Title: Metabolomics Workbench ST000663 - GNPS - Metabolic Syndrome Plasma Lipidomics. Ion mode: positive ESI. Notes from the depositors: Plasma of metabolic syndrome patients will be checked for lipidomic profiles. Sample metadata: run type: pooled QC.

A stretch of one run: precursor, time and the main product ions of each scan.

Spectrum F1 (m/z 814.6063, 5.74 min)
(756.5507 1.00)  (814.6012 0.16)  (184.0724 0.15)

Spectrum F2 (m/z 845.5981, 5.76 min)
(758.5547 1.00)  (757.5583 0.40)  (184.0734 0.32)  (785.5639 0.24)  (503.2893 0.20)  (783.5191 0.17)  (756.5496 0.14)  (759.5121 0.14)  (741.5138 0.11)  (59.0631 0.08)  (785.5386 0.07)  (219.1759 0.07)

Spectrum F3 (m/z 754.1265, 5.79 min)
(184.0734 1.00)  (726.5614 0.42)  (704.5852 0.32)  (725.5583 0.30)  (703.5620 0.28)  (705.5740 0.16)  (727.5590 0.15)  (667.4816 0.12)  (619.4698 0.10)  (526.3113 0.08)  (185.0762 0.08)  (666.4778 0.07)  (723.0486 0.07)  (620.4756 0.07)  (668.4902 0.06)  (744.4668 0.06)  (524.3155 0.06)  (543.4853 0.05)  (542.4810 0.05)  (745.4547 0.05)  (124.9982 0.04)  (524.2971 0.04)

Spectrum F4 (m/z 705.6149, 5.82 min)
(184.0734 1.00)  (185.0765 0.43)  (186.0778 0.19)  (687.5699 0.06)

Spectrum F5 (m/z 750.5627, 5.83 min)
(750.5603 1.00)  (703.5726 0.97)  (184.0732 0.60)

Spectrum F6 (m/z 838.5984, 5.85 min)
(780.5487 1.00)  (838.6059 0.16)  (184.0727 0.13)

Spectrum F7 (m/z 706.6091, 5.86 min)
(184.0732 1.00)  (185.0761 0.32)  (186.0775 0.26)  (187.0800 0.04)

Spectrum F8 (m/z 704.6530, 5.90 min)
(184.0730 1.00)  (185.0760 0.39)  (686.5656 0.09)  (124.9998 0.06)  (702.3157 0.05)

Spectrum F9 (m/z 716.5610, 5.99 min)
(716.5571 1.00)  (698.5543 0.31)  (355.0676 0.23)  (184.0734 0.21)  (371.1039 0.16)  (536.5051 0.14)  (518.4952 0.14)  (429.0863 0.13)  (264.2713 0.10)  (341.0165 0.08)  (237.0794 0.07)  (281.0528 0.06)  (681.1854 0.05)  (520.5089 0.05)  (445.1106 0.04)  (506.4996 0.04)  (667.1843 0.04)  (575.5087 0.04)  (445.1352 0.03)  (266.9976 0.03)  (519.1487 0.03)  (223.0664 0.03)

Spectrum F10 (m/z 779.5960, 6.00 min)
(779.5974 1.00)  (184.0727 0.24)  (720.4662 0.20)  (596.4719 0.12)  (758.5675 0.06)  (185.0754 0.05)  (756.5505 0.05)  (752.5643 0.05)  (281.0467 0.05)  (757.5490 0.05)  (744.1830 0.04)  (448.1234 0.04)  (729.5884 0.04)  (732.5649 0.03)  (356.0713 0.03)  (744.2225 0.03)  (506.1141 0.03)  (447.1320 0.03)  (574.4874 0.03)  (373.0915 0.02)  (355.0584 0.02)  (505.0941 0.02)

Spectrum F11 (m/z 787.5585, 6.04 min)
(787.5545 1.00)  (752.2311 0.25)  (729.5896 0.07)  (184.0744 0.06)  (770.2444 0.05)  (550.3223 0.05)  (478.3288 0.05)  (355.0681 0.04)  (356.0732 0.04)  (727.5555 0.03)  (708.4657 0.03)  (623.5003 0.03)  (528.5103 0.03)  (578.1208 0.03)  (546.5175 0.02)  (551.3276 0.02)  (659.4340 0.02)  (758.0026 0.02)  (678.4473 0.02)  (658.9294 0.02)  (736.2009 0.02)  (185.0775 0.01)

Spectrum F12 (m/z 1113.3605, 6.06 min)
(828.5483 1.00)  (732.5550 0.71)

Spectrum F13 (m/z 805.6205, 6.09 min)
(805.6199 1.00)  (184.0726 0.24)  (622.5020 0.01)  (746.4751 0.01)  (600.4967 0.01)

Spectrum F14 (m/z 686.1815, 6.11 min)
(355.0697 1.00)  (371.1014 0.77)  (686.1808 0.54)  (281.0504 0.22)  (266.9983 0.12)  (223.0634 0.12)  (429.0876 0.10)  (297.0816 0.09)  (373.0810 0.05)  (299.0616 0.05)  (285.0088 0.05)

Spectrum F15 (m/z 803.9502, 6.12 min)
(782.5675 1.00)  (783.5703 0.96)  (184.0729 0.68)  (784.5740 0.08)  (185.0769 0.08)  (413.2676 0.07)

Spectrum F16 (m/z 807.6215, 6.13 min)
(184.0734 1.00)  (185.0762 0.38)  (804.9788 0.19)  (125.0000 0.06)

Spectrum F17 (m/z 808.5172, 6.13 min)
(184.0733 1.00)  (185.0761 0.26)  (186.0773 0.09)  (805.9786 0.06)

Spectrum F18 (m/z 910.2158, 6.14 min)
(910.2104 1.00)  (355.0703 0.39)  (875.1752 0.19)  (429.0877 0.15)  (637.0848 0.11)  (371.1004 0.10)  (281.0512 0.10)  (489.0542 0.09)  (415.0361 0.08)  (400.9877 0.08)  (727.1444 0.08)  (563.0774 0.07)  (653.1481 0.07)  (341.0155 0.07)  (445.1170 0.06)  (505.0924 0.06)  (579.1177 0.05)  (653.1215 0.05)  (223.0608 0.05)  (808.5849 0.04)  (475.0128 0.04)  (808.5499 0.04)

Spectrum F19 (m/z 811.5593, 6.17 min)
(806.5681 1.00)  (184.0726 0.85)  (782.5650 0.73)  (185.0762 0.26)  (186.0781 0.18)  (809.5846 0.10)  (187.0794 0.06)  (782.6057 0.06)  (783.5753 0.04)

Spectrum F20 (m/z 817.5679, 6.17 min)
(759.5698 1.00)  (184.0732 0.41)  (783.5707 0.27)  (782.5641 0.14)  (784.5754 0.14)  (808.5815 0.11)  (758.5707 0.08)  (806.5678 0.08)  (809.5771 0.06)  (185.0766 0.05)  (807.5660 0.05)

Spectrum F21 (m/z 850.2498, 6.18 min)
(355.0694 1.00)  (850.2462 0.86)  (371.1007 0.77)  (445.1187 0.47)  (429.0874 0.45)  (815.2100 0.33)  (341.0176 0.27)  (281.0510 0.24)  (503.1057 0.14)  (297.0820 0.10)  (266.9987 0.10)  (223.0634 0.10)  (519.1370 0.09)  (577.1242 0.07)  (359.0280 0.07)  (299.0607 0.06)  (415.0349 0.06)  (221.0834 0.04)

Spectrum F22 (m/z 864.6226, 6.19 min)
(806.5687 1.00)  (355.0727 0.21)  (864.6278 0.16)  (540.5261 0.15)  (184.0734 0.14)  (371.0998 0.07)  (341.0177 0.06)  (359.0266 0.05)  (526.3259 0.05)  (429.1108 0.05)

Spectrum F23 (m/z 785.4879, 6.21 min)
(184.0730 1.00)  (185.0758 0.36)  (186.0769 0.24)

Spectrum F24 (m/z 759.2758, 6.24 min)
(184.0728 1.00)  (185.0753 0.09)  (124.9997 0.08)

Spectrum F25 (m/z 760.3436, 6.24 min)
(184.0732 1.00)  (185.0760 0.26)  (186.0772 0.07)  (125.0000 0.05)

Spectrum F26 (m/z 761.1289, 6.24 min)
(184.0732 1.00)  (185.0758 0.31)  (186.0773 0.12)  (124.9997 0.05)

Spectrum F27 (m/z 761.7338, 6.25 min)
(184.0732 1.00)  (185.0762 0.46)  (186.0774 0.33)  (759.1252 0.05)  (187.0800 0.05)

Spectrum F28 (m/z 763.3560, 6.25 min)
(184.0731 1.00)  (186.0770 0.66)  (185.0768 0.58)  (187.0867 0.24)  (124.9965 0.10)  (758.5501 0.07)  (188.0829 0.07)

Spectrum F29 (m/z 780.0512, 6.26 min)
(759.5690 1.00)  (758.5646 0.99)  (184.0727 0.55)  (760.5746 0.24)  (185.0758 0.06)

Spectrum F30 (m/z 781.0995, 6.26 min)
(184.0733 1.00)  (759.5739 0.73)  (760.5770 0.65)  (761.5774 0.39)  (597.4820 0.26)  (185.0750 0.17)  (758.5687 0.15)  (575.4942 0.10)  (721.4605 0.10)  (186.0798 0.09)  (721.4928 0.08)  (758.5490 0.07)  (761.5438 0.06)  (146.9819 0.06)
